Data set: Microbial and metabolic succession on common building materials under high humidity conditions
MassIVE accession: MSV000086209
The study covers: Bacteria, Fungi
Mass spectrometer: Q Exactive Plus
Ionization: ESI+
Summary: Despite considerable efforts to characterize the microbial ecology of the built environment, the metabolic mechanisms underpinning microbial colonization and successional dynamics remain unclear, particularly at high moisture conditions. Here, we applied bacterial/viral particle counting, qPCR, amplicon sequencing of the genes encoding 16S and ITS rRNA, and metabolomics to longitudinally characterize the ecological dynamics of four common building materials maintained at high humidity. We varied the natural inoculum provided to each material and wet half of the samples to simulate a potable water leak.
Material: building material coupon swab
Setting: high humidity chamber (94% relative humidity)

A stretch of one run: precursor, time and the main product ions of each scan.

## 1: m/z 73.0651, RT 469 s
53.4185 12
55.0548 14
56.0500 17
56.0828 10
59.1147 10
60.4305 10
62.0837 9
64.0211 10
68.5710 9
70.4690 9
73.0653 100

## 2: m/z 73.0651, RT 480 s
52.9910 9
53.4305 12
55.0548 20
56.0499 18
68.8152 10
73.0651 100

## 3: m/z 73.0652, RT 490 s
55.0549 10
56.0501 17
65.8917 9
66.2790 8
67.5891 9
73.0653 100

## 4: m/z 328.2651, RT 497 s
67.0548 2
75.0265 54
81.0701 3
93.0370 22
93.0699 2
95.0859 4
97.0649 2
98.9843 100
113.9362 2
114.0918 3
117.0731 12
119.0857 3
123.0801 5
137.0594 28
139.1253 2
149.0950 3
175.0757 3
186.1343 2
193.1236 2
203.1084 3
205.1223 3
229.1592 3
247.1697 3
265.1631 2
282.0509 2
283.1682 4
286.2185 4
304.2296 5
309.2392 2

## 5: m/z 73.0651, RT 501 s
54.0497 9
56.0499 12
63.8220 9
73.0651 100

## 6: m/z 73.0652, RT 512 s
50.6654 8
52.7759 9
56.2076 7
73.0652 100

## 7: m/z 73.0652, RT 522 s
62.7901 11
73.0653 100

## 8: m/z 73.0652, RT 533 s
53.1475 7
54.1172 6
55.0549 8
58.6908 6
64.0105 7
67.6576 8
73.0653 100

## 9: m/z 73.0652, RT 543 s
63.4396 10
73.0653 100

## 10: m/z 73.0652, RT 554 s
53.4224 8
55.0549 8
56.0500 9
68.5915 7
73.0653 100

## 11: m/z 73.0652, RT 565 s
50.6374 12
60.2783 11
61.7440 14
62.2273 12
65.1956 12
68.7109 13
73.0652 100

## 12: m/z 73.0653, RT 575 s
60.2632 15
69.6868 15
70.1593 13
73.0651 100

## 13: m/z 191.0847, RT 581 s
59.0497 8
107.1408 1
119.0487 4
145.0994 1
149.0228 14
150.0260 18
151.0281 1
173.0963 1
191.0848 100

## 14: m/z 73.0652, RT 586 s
50.4499 10
54.1771 12
57.4946 10
60.7463 14
61.0716 15
66.1989 12
73.0654 100

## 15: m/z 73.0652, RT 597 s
51.4997 48
53.4213 39
61.0478 37
66.2082 44
69.6700 43
70.2464 39
73.0653 100

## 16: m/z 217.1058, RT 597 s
55.0548 3
67.0546 3
69.0703 27
83.0494 13
83.0856 3
101.0598 9
111.0442 26
111.1168 25
113.9022 2
155.0697 57
157.0422 2
169.9336 3
173.0803 61
199.0964 5
217.1046 100

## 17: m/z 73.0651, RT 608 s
50.0795 13
51.8964 15
53.4152 19
54.8047 15
60.2637 16
62.9167 16
63.2676 15
68.8293 14
70.9769 17
73.0651 100

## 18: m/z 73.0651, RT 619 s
51.4943 20
51.7732 18
52.4916 18
56.2728 18
64.8865 23
69.0769 18
73.0653 100

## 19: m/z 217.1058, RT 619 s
51.9632 2
69.0704 37
83.0495 6
89.9961 3
101.0597 4
111.0439 31
111.1167 24
129.0554 3
155.0702 57
173.0804 57
217.1048 100

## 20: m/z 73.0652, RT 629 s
53.4187 15
56.0501 18
57.0908 14
57.5931 13
58.3610 14
59.4455 14
66.3754 15
73.0652 100

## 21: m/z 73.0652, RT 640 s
53.6150 18
59.8222 22
63.5300 18
63.6382 21
68.6159 20
70.6203 17
73.0651 100

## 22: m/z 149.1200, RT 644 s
63.0178 16
73.0652 100
121.0284 97

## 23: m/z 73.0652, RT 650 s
50.6669 18
60.2652 20
61.3638 18
73.0652 100

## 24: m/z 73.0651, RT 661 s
50.1916 13
50.8434 14
51.2763 16
65.4833 16
69.8578 17
73.0652 100

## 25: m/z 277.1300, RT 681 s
87.0082 2
105.0184 5
111.0069 2
115.0389 18
129.0181 18
133.0495 13
139.0022 2
140.1556 2
150.8930 2
157.0490 100
158.0534 3

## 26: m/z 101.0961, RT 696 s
55.0547 16
58.0656 29
59.0609 100
74.0968 52

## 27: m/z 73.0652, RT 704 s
50.2078 36
50.6380 44
58.3157 41
66.0004 40
73.0651 100

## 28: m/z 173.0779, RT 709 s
113.9367 5
131.0854 20
148.8177 5
173.0783 100

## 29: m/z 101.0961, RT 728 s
58.0657 28
59.0610 100
73.9837 12
74.0968 29

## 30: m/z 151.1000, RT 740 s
59.0498 10
73.0653 100
89.0600 71
135.1015 28

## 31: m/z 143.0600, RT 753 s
59.8935 4
69.0452 33
75.0266 21
93.0366 5
143.0629 100

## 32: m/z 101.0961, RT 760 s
55.1680 12
58.0657 21
59.0609 100
60.2417 12
60.2635 16
62.6964 12
74.0967 13

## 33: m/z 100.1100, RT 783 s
55.0548 30
59.0609 82
83.0858 100
100.1121 93

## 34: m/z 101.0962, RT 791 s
52.9489 11
59.0608 100
74.0969 25
87.9136 15

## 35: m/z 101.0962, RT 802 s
50.1293 8
50.9576 10
59.0611 100
76.3712 9
78.5544 10
79.8075 9

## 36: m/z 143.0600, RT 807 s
69.0452 54
75.0267 21
77.9211 6
80.0489 4
143.0631 100

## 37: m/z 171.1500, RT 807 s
72.0447 14
89.0714 31
171.1491 100

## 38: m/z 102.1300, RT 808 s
53.9412 2
58.0657 6
74.0969 10
83.8843 2
102.1279 100

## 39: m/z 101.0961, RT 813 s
53.4165 8
59.0610 100
63.8669 8
70.1606 9
84.4666 9
94.1356 10

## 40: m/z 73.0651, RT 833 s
50.6374 44
51.7338 37
59.4312 38
73.0652 100
